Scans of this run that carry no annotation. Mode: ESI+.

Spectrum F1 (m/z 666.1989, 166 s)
226.005 38; 240.020 52; 254.000 57; 266.770 11; 272.009 16; 286.040 20; 292.050 12; 302.034 12; 304.051 23; 309.060 11; 314.038 28; 315.045 26; 316.015 18; 316.052 999; 320.047 54; 330.031 975; 332.047 156; 333.006 18; 333.055 591; 334.021 15; 334.062 106; 348.042 179; 350.058 137; 358.062 80; 360.042 13; 361.049 32; 366.053 35; 406.084 50; 468.117 11; 575.164 14

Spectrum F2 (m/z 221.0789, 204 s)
91.054 171; 119.049 148; 136.076 999; 176.122 41

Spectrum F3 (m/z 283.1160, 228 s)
57.070 328; 69.070 999; 70.065 348; 81.070 374; 83.085 342; 89.060 652; 91.054 695; 95.085 503; 115.036 429; 125.096 359; 136.075 879; 159.026 620; 216.001 305; 272.794 305; 283.118 576

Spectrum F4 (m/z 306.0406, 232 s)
72.937 52; 73.945 24; 81.069 29; 86.060 36; 90.947 113; 114.948 56; 115.955 46; 127.992 51; 131.951 121; 132.958 810; 133.966 96; 143.987 25; 145.966 51; 149.961 304; 150.969 213; 151.976 36; 152.999 24; 155.987 35; 157.966 26; 167.971 38; 170.003 999; 171.010 27; 172.990 26; 173.998 31; 174.969 44; 175.977 336; 188.013 337; 189.993 27; 193.987 36; 196.989 25; 215.000 101; 216.008 41; 232.003 109; 233.011 93; 235.062 37; 246.018 48

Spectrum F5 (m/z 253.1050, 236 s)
55.054 113; 69.070 80; 70.065 109; 72.972 54; 95.086 84; 115.076 135; 118.032 54; 130.030 56; 139.037 120; 149.044 56; 171.065 110; 199.059 88; 253.107 999

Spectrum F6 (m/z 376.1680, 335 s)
70.065 152; 86.097 90; 91.054 84; 120.081 72; 199.989 75; 269.130 152; 297.126 75; 356.677 56; 376.168 999

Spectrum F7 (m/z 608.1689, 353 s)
171.922 62; 187.917 92; 193.943 89; 206.076 44; 207.958 84; 217.943 76; 219.958 332; 223.954 50; 235.917 98; 236.086 47; 236.925 883; 247.989 52; 251.948 253; 253.928 51; 254.935 260; 267.947 76; 268.951 332; 277.964 259; 283.938 162; 286.962 52; 290.037 66; 295.975 134; 296.946 68; 304.052 999; 307.974 119; 316.053 151; 322.062 148; 334.063 195; 360.041 160; 362.057 264; 378.058 49; 379.060 92; 380.069 63; 388.074 687; 397.071 45; 418.083 60

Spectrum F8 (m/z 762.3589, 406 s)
88.105 45; 101.678 56; 114.686 54; 120.643 56; 129.639 71; 149.771 110; 149.782 197; 195.594 86; 762.366 999

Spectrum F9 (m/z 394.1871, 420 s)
109.101 999; 225.121 611; 234.837 279; 273.853 282; 291.766 251; 394.188 820

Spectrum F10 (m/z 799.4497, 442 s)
241.980 77; 512.262 157; 625.632 96; 754.394 999

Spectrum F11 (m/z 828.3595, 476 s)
156.959 880; 157.966 140; 165.971 94; 173.962 91; 174.969 111; 183.982 99; 197.998 202; 211.977 390; 223.978 166; 229.988 134; 238.066 107; 241.988 235; 242.097 87; 255.967 226; 256.077 131; 257.983 97; 268.077 852; 270.018 97; 273.979 184; 274.088 116; 286.087 129; 288.031 169; 296.072 105; 301.075 103; 301.974 149; 308.109 298; 312.067 295; 313.974 335; 322.088 113; 336.104 89; 340.098 115; 342.977 98; 370.111 111; 442.095 973; 442.204 999; 570.215 324

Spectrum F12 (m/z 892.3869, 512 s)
107.010 447; 129.932 87; 179.948 48; 224.945 44; 225.953 46; 233.958 123; 263.969 171; 274.062 98; 291.927 48; 291.964 999; 292.074 88; 295.152 190; 306.089 183; 309.975 84; 310.084 98; 322.084 67; 336.962 181; 340.094 89; 346.048 54; 348.062 84; 350.079 170; 354.971 38; 364.058 107; 364.957 315; 376.095 61; 382.067 34; 382.968 100; 404.089 90; 434.100 712; 452.112 44; 465.981 63; 478.090 292; 479.096 74; 496.100 176; 576.233 32; 621.236 39

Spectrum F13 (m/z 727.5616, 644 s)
83.087 28; 93.071 12; 95.087 68; 96.090 14; 97.102 17; 107.087 11; 109.103 37; 120.968 422; 121.103 23; 123.057 31; 123.119 20; 135.119 22; 137.073 39; 137.134 12; 146.000 21; 153.067 12; 163.987 22; 164.011 659; 165.014 33; 167.060 25; 167.084 807; 183.079 42; 184.082 16; 197.095 76; 198.099 36; 199.111 129; 427.231 21; 428.236 17; 563.514 14; 564.518 279; 585.497 21; 586.500 279; 653.530 12; 684.479 111; 695.549 17; 727.568 999

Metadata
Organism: Streptomyces coelicolor
Instrument: Orbitrap ID-X
Method: Orbitrap ID-X LC-MS/MS
Extract: butanol
Project: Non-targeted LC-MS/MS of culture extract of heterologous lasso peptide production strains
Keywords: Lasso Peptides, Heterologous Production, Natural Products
